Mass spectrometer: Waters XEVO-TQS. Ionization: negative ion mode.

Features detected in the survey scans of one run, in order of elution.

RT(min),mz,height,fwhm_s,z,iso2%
6.22,276.864,6.0e6,14,-,-
6.22,277.184,5.5e6,8,-,-
6.22,323.542,3.9e6,24,-,-
6.22,176.138,3.9e6,8,-,-
6.22,175.754,3.4e6,8,-,-
6.22,175.818,3.2e6,8,-,-
6.22,323.606,3.1e6,18,-,-
6.22,278.913,2.4e6,22,-,-
6.22,226.534,2.3e6,31,-,-
6.25,305.358,1.0e7,8,-,-
6.25,146.553,9.9e6,18,-,-
6.25,146.489,9.7e6,12,-,-
6.25,323.414,8.6e6,22,-,-
6.25,276.736,8.4e6,14,-,-
6.25,276.992,7.6e6,14,-,-
6.25,304.333,7.3e6,12,-,-
6.25,277.120,7.2e6,10,-,-
6.25,323.478,6.8e6,18,-,-
6.25,276.672,6.6e6,10,-,-
6.25,276.800,6.4e6,18,-,-
6.25,305.422,6.2e6,8,-,-
6.25,434.693,6.1e6,8,-,-
6.25,146.425,6.1e6,14,-,-
6.25,277.056,5.1e6,8,-,-
6.25,276.480,5.0e6,16,-,-
6.25,224.613,4.8e6,55,-,-
6.25,225.061,4.6e6,22,-,-
6.25,224.869,4.3e6,49,-,-
6.25,278.785,3.9e6,47,-,-
6.25,176.010,3.1e6,8,-,-
6.25,324.054,2.6e6,12,-,-
6.25,278.593,2.6e6,20,-,-
6.29,159.937,9.6e6,51,-,-
6.29,159.745,8.8e6,65,-,-
6.29,323.286,8.1e6,16,-,-
6.29,161.538,6.3e6,31,-,-
6.29,322.646,6.1e6,24,-,-
6.29,434.949,5.8e6,8,-,-
6.29,159.425,5.4e6,49,-,-
6.29,176.715,3.0e6,8,-,-
6.29,324.246,2.9e6,16,-,-
6.32,323.094,1.1e7,20,-,-
6.32,323.030,1.0e7,20,-,-
6.32,322.966,9.2e6,18,-,-
6.32,322.774,9.1e6,24,-,-
6.32,322.902,8.8e6,22,-,-
6.32,159.489,8.2e6,24,-,-
6.32,323.350,7.9e6,20,-,-
6.32,322.838,6.9e6,24,-,-
6.32,137.204,6.4e6,29,-,-
6.32,161.730,6.2e6,47,-,-
6.32,324.182,2.9e6,12,-,-
6.36,314.258,1.0e7,8,-,-
6.36,314.130,1.0e7,8,-,-
6.36,441.800,1.0e7,8,-,-
6.36,313.809,1.0e7,8,-,-
6.36,314.450,9.9e6,6,-,-
6.36,441.672,9.7e6,10,-,-
6.36,314.194,9.7e6,10,-,-
6.36,314.322,8.9e6,8,-,-
6.36,314.386,8.6e6,8,-,-
6.36,314.002,7.7e6,8,-,-
6.36,183.054,6.8e6,10,-,-
6.36,571.127,5.8e6,12,-,-
6.36,441.928,5.7e6,10,-,-
6.36,182.990,5.6e6,63,-,-
6.39,314.066,9.3e6,8,-,-
6.39,441.736,7.7e6,10,-,-
6.39,136.883,7.6e6,33,-,-
6.39,162.050,6.9e6,27,-,-
6.39,161.794,6.1e6,27,-,-
6.39,135.282,5.6e6,33,-,-
6.39,162.114,5.5e6,24,-,-
6.39,442.248,5.5e6,8,-,-
6.39,161.474,5.1e6,14,-,-
6.39,160.257,4.5e6,27,-,-
6.39,162.242,3.9e6,14,-,-
6.42,159.873,9.6e6,31,-,-
6.42,159.681,9.3e6,37,-,-
6.42,160.001,8.9e6,35,-,-
6.42,160.065,8.8e6,47,-,-
6.42,322.710,6.0e6,27,-,-
6.42,161.986,5.5e6,63,-,-
6.42,162.178,4.8e6,33,-,-
6.42,159.361,4.6e6,39,-,-
6.42,247.857,4.2e6,12,-,-
6.42,226.982,4.2e6,31,-,-
6.46,159.809,1.0e7,37,-,-
6.46,159.617,8.0e6,39,-,-
6.46,161.922,7.1e6,29,-,-
6.46,132.337,7.1e6,33,-,-
6.46,136.947,6.9e6,31,-,-
6.46,160.193,6.5e6,55,-,-
6.46,136.435,6.4e6,33,-,-
6.46,159.553,6.3e6,65,-,-
6.46,161.602,6.1e6,31,-,-
6.46,233.258,5.8e6,33,-,-
6.46,180.493,5.7e6,18,-,-
6.46,161.666,5.7e6,49,-,-
6.46,259.703,4.3e6,33,-,-
6.46,237.164,4.1e6,12,-,-
6.46,179.276,4.0e6,31,-,-
6.46,247.921,3.0e6,35,-,-
6.49,235.179,1.0e7,16,-,-
6.49,236.780,9.8e6,20,-,-
6.49,236.716,9.4e6,31,-,-
6.49,231.145,9.2e6,16,-,-
6.49,236.908,8.9e6,16,-,-
6.49,236.523,8.7e6,16,-,-
6.49,236.844,8.5e6,18,-,-
6.49,236.587,8.2e6,22,-,-
6.49,237.036,7.3e6,22,-,-
6.49,236.395,7.3e6,16,-,-
6.49,234.218,6.7e6,27,-,-
6.49,236.972,6.0e6,69,-,-
6.49,237.100,5.1e6,31,-,-
6.49,161.858,5.1e6,69,-,-
6.53,236.459,8.8e6,37,-,-
6.53,236.331,8.0e6,20,-,-
6.53,336.860,7.7e6,14,-,-
6.53,337.308,7.5e6,14,-,-
6.53,337.436,6.7e6,18,-,-
6.53,336.924,6.0e6,16,-,-
6.53,336.988,5.8e6,14,-,-
6.53,336.732,5.5e6,12,-,-
6.53,259.767,4.4e6,12,-,-
6.53,336.668,4.2e6,18,-,-
6.56,454.541,8.5e6,12,-,-
6.56,337.180,7.7e6,18,-,-
6.56,337.052,7.4e6,14,-,-
6.56,337.116,7.2e6,14,-,-
6.56,337.244,7.0e6,14,-,-
6.56,183.118,6.2e6,22,-,-
6.56,324.438,5.8e6,14,-,-
6.56,259.575,5.3e6,16,-,-
6.56,336.796,5.3e6,14,-,-
6.56,182.606,4.8e6,16,-,-
6.56,337.500,4.6e6,14,-,-
6.56,182.478,4.5e6,18,-,-
6.56,259.511,3.9e6,20,-,-
6.59,424.641,1.0e7,12,-,-
6.59,455.501,1.0e7,10,-,-
6.59,328.536,8.7e6,10,-,-
6.59,455.565,8.7e6,12,-,-
6.59,673.431,8.1e6,12,-,-
6.59,393.204,6.6e6,12,-,-
6.59,392.820,6.5e6,8,-,-
6.59,393.396,6.1e6,8,-,-
6.59,393.268,6.0e6,10,-,-
6.59,410.043,5.8e6,12,-,-
6.59,455.693,5.6e6,12,-,-
6.59,328.664,5.4e6,12,-,-
6.59,393.332,5.4e6,10,-,-
6.59,182.670,5.2e6,59,-,-
6.59,259.639,5.2e6,16,-,-
6.59,393.460,4.9e6,8,-,-
6.59,259.447,4.9e6,16,-,-
6.59,260.023,3.7e6,18,-,-
6.63,183.054,5.1e6,33,-,-
6.63,409.979,3.9e6,20,-,-
6.70,393.076,7.9e6,10,-,-
6.80,243.759,8.9e6,14,-,-
6.80,244.207,5.5e6,14,-,-
6.80,235.243,4.7e6,57,-,-
6.80,182.542,3.0e6,16,-,-
6.83,241.902,9.3e6,14,-,-
6.83,244.015,8.9e6,22,-,-
6.83,468.818,8.8e6,8,-,-
6.83,244.079,8.5e6,16,-,-
6.83,469.074,8.4e6,10,-,-
6.83,243.695,8.3e6,16,-,-
6.83,342.046,8.2e6,8,-,-
6.83,243.887,8.2e6,18,-,-
6.83,407.226,8.0e6,6,-,-
6.83,243.823,7.9e6,16,-,-
6.83,243.567,7.6e6,16,-,-
6.83,469.138,7.6e6,10,-,-
6.83,243.631,7.4e6,14,-,-
6.83,424.193,6.6e6,8,-,-
6.83,342.238,6.5e6,12,-,-
6.83,407.034,6.5e6,8,-,-
6.83,407.098,6.5e6,10,-,-
6.83,424.129,6.1e6,12,-,-
6.83,468.882,5.7e6,12,-,-
6.83,424.065,5.5e6,8,-,-
6.83,469.202,5.3e6,10,-,-
6.83,407.354,5.3e6,10,-,-
6.83,407.418,5.3e6,12,-,-
6.83,423.745,5.0e6,8,-,-
6.83,236.267,4.8e6,65,-,-
6.83,423.873,4.6e6,10,-,-
6.87,469.266,7.9e6,12,-,-
6.87,160.129,7.9e6,49,-,-
6.87,61.955,5.2e6,18,-,-
6.90,230.312,9.1e6,31,-,-
6.93,236.395,6.0e6,65,-,-
6.93,259.639,3.4e6,29,-,-
6.93,190.611,2.8e6,16,-,-
6.93,161.474,2.7e6,24,-,-
6.97,147.258,4.4e6,59,-,-
